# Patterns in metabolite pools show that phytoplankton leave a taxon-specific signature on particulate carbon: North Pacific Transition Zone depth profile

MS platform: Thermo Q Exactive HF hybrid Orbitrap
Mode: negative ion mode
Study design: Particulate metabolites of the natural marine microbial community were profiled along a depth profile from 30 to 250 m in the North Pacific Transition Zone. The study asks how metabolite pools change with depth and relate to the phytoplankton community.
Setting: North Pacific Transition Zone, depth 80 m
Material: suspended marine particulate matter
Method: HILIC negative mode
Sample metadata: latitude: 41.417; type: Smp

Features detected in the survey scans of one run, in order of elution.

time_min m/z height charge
10.33 352.065 2.9e4 -
10.34 126.903 1.8e5 -
10.34 93.034 3.2e4 -
10.34 131.998 2.4e4 -
10.36 97.972 3.6e5 -
10.36 304.004 4.5e4 -
10.36 343.975 4.4e4 -
10.36 354.062 2.6e4 -
10.36 160.896 2.5e4 -
10.37 123.948 3.3e5 -
10.37 60.983 1.2e5 -
10.37 96.921 7.8e4 -
10.37 200.931 2.6e4 -
10.39 125.945 3.4e5 -
10.39 113.923 3.0e5 -
10.39 108.919 2.1e5 -
10.39 289.070 8.9e4 -
10.39 216.856 3.3e4 -
10.39 162.842 2.7e4 -
10.41 198.061 5.0e4 -
10.41 173.046 3.1e4 -
10.41 160.841 2.8e4 -
10.41 123.055 2.7e4 -
10.44 80.974 2.5e5 -
10.44 86.024 2.3e4 -
10.44 82.040 2.0e4 -
10.45 291.068 3.8e4 -
10.45 95.024 3.0e4 -
10.47 110.898 2.4e4 -
10.47 173.083 2.3e4 -
10.47 198.934 2.0e4 -
10.48 61.001 9.5e4 -
10.48 97.215 3.4e4 -
10.48 61.027 3.1e4 -
10.48 150.067 2.9e4 -
10.48 101.023 2.9e4 -
10.50 593.502 2.9e4 -
10.50 259.937 2.1e4 -
10.51 319.241 2.9e4 -
10.51 114.019 2.7e4 -
10.51 97.019 2.6e4 -
10.51 96.723 2.5e4 -
10.51 107.037 2.0e4 -
10.53 156.912 3.0e4 -
10.54 61.115 6.4e4 -
10.54 162.893 2.5e4 -
10.54 105.045 2.3e4 -
10.56 108.901 3.6e4 -
10.56 160.868 2.8e4 -
10.57 163.062 4.2e4 -
10.57 198.078 2.6e4 -
10.59 137.035 2.7e4 -
10.59 173.046 2.0e4 -
10.60 92.024 1.2e5 -
10.60 68.013 7.8e4 -
10.60 122.035 6.2e4 -
10.60 65.013 5.9e4 -
10.60 93.008 5.3e4 -
10.60 136.051 5.3e4 -
10.60 90.009 5.1e4 -
10.60 159.067 4.9e4 -
10.60 172.028 4.5e4 -
10.60 125.035 3.5e4 -
10.60 98.024 3.4e4 -
10.60 99.008 3.0e4 -
10.60 84.990 2.1e4 -
10.62 111.926 3.6e5 -
10.62 187.061 6.7e4 -
10.62 61.001 5.8e4 -
10.62 175.062 4.9e4 -
10.62 108.019 4.2e4 -
10.62 172.062 3.4e4 -
10.62 111.019 3.2e4 -
10.62 149.046 3.1e4 -
10.62 69.008 3.1e4 -
10.62 121.040 2.6e4 -
10.62 104.024 2.3e4 -
10.62 343.975 2.2e4 -
10.62 115.014 1.9e4 -
10.62 162.982 1.7e4 -
10.64 500.989 3.2e4 -
10.64 291.210 2.5e4 -
10.64 158.870 2.4e4 -
10.65 842.001 3.3e4 -
10.65 60.870 3.2e4 -
10.65 553.326 2.7e4 -
10.67 125.899 3.2e5 -
10.67 189.880 2.2e4 -
10.67 150.001 2.1e4 -
10.67 100.003 2.0e4 -
10.67 116.928 1.7e4 -
10.68 127.897 1.2e5 -
10.68 167.013 3.7e4 -
10.68 731.337 2.7e4 -
10.70 705.500 3.6e4 -
10.70 99.925 2.7e4 -
10.73 200.931 2.6e4 -
10.74 91.966 2.4e5 -
10.74 515.329 2.6e4 -
10.74 401.948 2.2e4 -
10.74 113.023 1.7e4 -
10.76 160.028 2.3e4 -
10.77 178.949 1.7e5 -
10.77 118.903 1.0e5 -
10.77 489.991 2.0e4 -
10.79 165.019 1.9e4 -
10.79 70.956 1.9e4 -
10.80 755.507 4.7e4 -
10.80 229.956 4.6e4 -
10.80 120.900 3.8e4 -
10.80 215.033 2.6e4 -
10.80 198.970 2.6e4 -
10.80 96.723 2.1e4 -
10.82 299.986 4.1e5 -
10.82 460.993 4.0e5 -
10.82 407.990 2.9e5 -
10.82 411.984 2.5e5 -
10.82 596.498 2.1e5 -
10.82 624.996 2.0e5 1
10.82 466.984 1.9e5 -
10.82 410.985 1.8e5 -
10.82 598.494 1.5e5 1
10.82 352.990 1.5e5 -
10.82 543.494 1.3e5 -
10.82 519.988 1.2e5 -
10.82 458.996 1.2e5 -
10.82 568.997 1.1e5 -
10.82 405.993 1.1e5 -
10.82 571.993 1.0e5 -
10.82 756.505 9.2e4 1
10.82 275.481 8.0e4 -
10.82 567.998 8.0e4 -
10.82 841.003 7.4e4 -
10.82 703.503 6.5e4 -
10.82 650.499 6.5e4 -
10.82 649.500 6.4e4 -
10.82 307.974 6.4e4 -
10.82 386.481 6.2e4 -
10.82 333.478 6.2e4 -
10.82 677.999 5.7e4 -
10.82 154.027 5.1e4 -
10.82 706.498 4.8e4 -
10.82 651.498 4.8e4 1
10.82 788.000 4.6e4 -
10.82 701.506 4.3e4 -
10.82 278.477 4.3e4 -
10.82 782.009 4.2e4 -
10.82 150.853 3.6e4 -
10.82 154.915 3.5e4 -
10.82 573.989 3.4e4 -
10.82 596.996 3.3e4 -
10.82 254.971 3.2e4 -
10.82 679.995 3.1e4 -
10.82 648.502 2.8e4 -
10.82 324.440 2.7e4 -
10.82 331.979 2.6e4 -
10.83 409.987 3.9e5 -
10.83 358.981 2.4e5 -
10.83 597.496 2.3e5 -
10.83 489.492 2.3e5 -
10.83 384.484 2.0e5 -
10.83 622.001 1.7e5 -
10.83 434.492 1.3e5 -
10.83 569.995 1.1e5 -
10.83 542.495 9.6e4 -
10.83 621.002 8.6e4 -
10.83 413.981 8.3e4 -
10.83 493.486 7.1e4 -
10.83 231.953 6.4e4 -
10.83 704.502 5.0e4 -
10.83 623.499 2.7e4 -
10.83 148.856 2.6e4 -
10.83 404.944 2.2e4 -
10.85 836.011 2.9e5 1
10.85 622.999 2.1e5 -
10.85 252.974 1.8e5 -
10.85 595.499 1.7e5 -
10.85 839.007 1.6e5 -
10.85 176.952 1.3e5 -
10.85 594.501 1.2e5 -
10.85 834.679 9.3e4 3
10.85 541.497 9.3e4 -
10.85 180.946 8.2e4 -
10.85 545.491 7.1e4 -
10.85 675.003 6.2e4 -
10.85 786.003 5.8e4 -
10.85 593.501 5.3e4 -
10.85 468.981 4.8e4 -
10.85 728.007 4.5e4 -
10.85 233.950 4.4e4 -
10.85 567.000 4.2e4 -
10.85 836.343 3.6e4 -
10.85 95.024 2.7e4 -
10.85 173.082 2.5e4 -
10.85 699.330 2.0e4 -
10.85 84.990 1.8e4 -
10.87 199.970 3.2e5 -
10.87 488.493 2.3e5 -
10.87 623.997 2.2e5 -
10.87 436.489 2.1e5 -
10.87 840.005 2.1e5 -
10.87 437.487 1.7e5 -
10.87 332.479 1.7e5 -
10.87 492.488 1.2e5 -
10.87 438.486 1.2e5 -
10.87 784.006 7.8e4 -
10.87 834.014 7.0e4 -
10.87 459.995 6.8e4 -
10.87 132.953 6.6e4 -
10.87 360.978 5.8e4 -
10.87 729.005 4.9e4 -
10.87 620.003 4.9e4 -
10.87 839.672 4.9e4 -
10.87 627.992 4.5e4 -
10.87 546.490 4.2e4 -
10.87 547.487 4.0e4 -
10.87 330.981 3.6e4 -
10.87 521.985 3.3e4 -
10.87 872.676 3.0e4 -
10.87 357.483 2.2e4 -
10.87 323.442 1.9e4 -
10.88 327.486 3.8e5 -
10.88 353.988 2.1e5 -
10.88 516.992 1.7e5 -
10.88 130.956 1.7e5 -
10.88 146.966 1.4e5 -
10.88 514.995 1.2e5 -
10.88 676.002 6.6e4 -
10.88 201.967 3.5e4 -
10.88 747.008 3.2e4 -
10.88 691.307 3.0e4 -
10.88 405.942 3.0e4 -
10.90 208.935 1.3e5 -
10.90 326.488 1.0e5 -
10.90 660.665 8.2e4 -
10.90 406.991 5.9e4 -
10.90 286.913 5.7e4 -
10.90 232.925 5.7e4 -
10.90 236.896 4.9e4 -
10.90 403.945 4.5e4 -
10.90 402.947 3.5e4 -
10.91 128.998 1.8e5 -
10.91 130.995 1.3e5 -
10.91 785.670 1.1e5 -
10.91 695.666 5.8e4 -
10.91 639.002 5.0e4 -
10.91 799.344 4.4e4 -
10.91 822.337 4.1e4 -
10.91 329.982 4.0e4 -
10.91 238.893 3.7e4 -
10.91 511.999 3.6e4 -
10.91 658.334 2.5e4 -
10.93 148.863 3.4e5 -
10.93 838.008 3.2e5 -
10.93 408.988 2.5e5 -
10.93 155.910 2.4e5 -
10.93 444.657 1.5e5 -
10.93 553.992 1.3e5 -
10.93 766.671 1.0e5 -
10.93 464.321 9.7e4 -
10.93 514.663 9.2e4 -
10.93 82.953 9.0e4 -
10.93 606.329 8.4e4 -
10.93 480.658 8.0e4 -
10.93 463.656 7.4e4 -
10.93 728.673 7.4e4 -
10.93 732.667 6.0e4 -
10.93 748.338 5.9e4 -
10.93 768.002 5.8e4 -
10.93 818.343 4.9e4 -
10.93 819.674 4.3e4 -
10.93 392.319 4.1e4 -
10.93 130.809 3.8e4 -
10.93 851.014 3.2e4 -
10.93 532.996 3.2e4 -
10.93 750.333 2.8e4 -
10.93 512.998 2.5e4 -
10.94 498.326 3.7e5 -
10.94 500.323 2.7e5 1
10.94 837.342 2.6e5 1
10.94 836.676 2.4e5 -
10.94 696.666 2.2e5 -
10.94 838.674 2.0e5 -
10.94 427.655 2.0e5 -
10.94 697.331 1.8e5 -
10.94 553.327 1.3e5 -
10.94 802.671 1.2e5 -
10.94 640.999 1.1e5 1
10.94 692.671 1.1e5 1
10.94 385.483 1.0e5 -
10.94 802.007 1.0e5 1
10.94 836.509 9.7e4 -
10.94 518.657 9.7e4 -
10.94 677.667 9.7e4 -
10.94 784.339 9.5e4 -
10.94 820.340 9.5e4 -
10.94 676.334 8.8e4 -
10.94 782.341 8.5e4 -
10.94 837.508 8.4e4 -
10.94 429.652 7.4e4 -
10.94 819.009 7.3e4 -
10.94 661.995 7.1e4 -
10.94 587.331 7.0e4 -
10.94 729.338 6.4e4 -
10.94 447.320 6.0e4 -
10.94 462.325 5.9e4 -
10.94 624.662 5.8e4 -
10.94 130.916 5.3e4 -
10.94 411.318 5.0e4 -
10.94 159.905 4.8e4 -
10.94 768.668 4.7e4 -
10.94 483.321 4.5e4 -
10.94 533.660 4.4e4 -
10.94 150.860 4.4e4 -
10.94 787.666 4.3e4 -
10.94 495.663 4.2e4 -
10.94 798.678 3.9e4 -
10.94 227.810 3.6e4 -
10.94 674.338 3.5e4 -
10.94 608.328 3.2e4 -
10.94 838.257 3.1e4 -
10.94 128.515 3.0e4 -
10.94 72.954 2.2e4 -
10.96 91.966 3.8e5 -
10.96 515.994 3.2e5 -
10.96 695.334 3.0e5 -
10.96 136.880 2.1e5 -
10.96 552.660 1.8e5 -
10.96 496.995 1.8e5 1
10.96 445.322 1.7e5 -
10.96 428.320 1.4e5 -
10.96 783.673 1.1e5 -
10.96 481.324 1.1e5 -
10.96 479.992 1.1e5 -
10.96 426.324 1.0e5 -
10.96 697.997 9.8e4 -
10.96 767.337 9.8e4 -
10.96 732.001 9.0e4 -
10.96 605.664 8.8e4 -
10.96 300.984 7.8e4 -
10.96 433.493 6.9e4 -
10.96 359.979 6.5e4 -
10.96 409.321 6.4e4 -
10.96 587.996 6.0e4 -
10.96 781.676 6.0e4 -
10.96 412.982 6.0e4 -
10.96 550.664 5.9e4 -
10.96 479.327 5.7e4 -
10.96 461.659 5.7e4 -
10.96 555.323 5.7e4 -
10.96 131.275 5.5e4 -
10.96 604.333 5.4e4 -
10.96 781.009 5.4e4 -
10.96 656.671 5.4e4 1
10.96 821.006 5.4e4 -
10.96 130.504 5.3e4 -
10.96 749.000 5.2e4 -
10.96 129.269 5.1e4 -
10.96 589.328 5.1e4 -
10.96 804.669 4.9e4 -
10.96 625.329 4.6e4 -
10.96 733.998 4.2e4 -
10.96 784.506 3.6e4 -
10.96 328.983 3.4e4 -
10.96 447.985 3.3e4 -
10.96 662.662 3.0e4 -
10.96 198.970 2.0e4 -
10.97 498.992 4.1e5 1
10.97 694.669 3.4e5 -
10.97 694.003 3.1e5 1
10.97 127.943 2.8e5 -
10.97 497.660 2.7e5 -
10.97 302.982 1.6e5 -
10.97 783.007 1.5e5 -
10.97 551.329 1.3e5 -
10.97 835.345 1.3e5 -
10.97 659.999 1.2e5 -
10.97 801.341 1.2e5 -
10.97 764.009 1.0e5 1
10.97 803.337 9.9e4 -
10.97 657.336 9.1e4 -
10.97 692.007 9.1e4 -
10.97 380.490 8.4e4 -
10.97 481.990 8.1e4 -
10.97 678.333 7.8e4 -
10.97 800.009 7.6e4 -
10.97 839.505 7.3e4 1
10.97 519.322 7.2e4 -
10.97 408.656 7.1e4 -
10.97 730.669 7.1e4 3
10.97 304.978 7.0e4 -
10.97 535.659 6.6e4 -
10.97 873.343 6.5e4 -
10.97 554.657 6.1e4 -
10.97 622.665 5.7e4 -
10.97 763.343 4.4e4 -
10.97 769.334 4.0e4 -
10.97 424.992 3.5e4 -
10.97 621.336 3.5e4 -
10.99 331.481 4.0e5 -
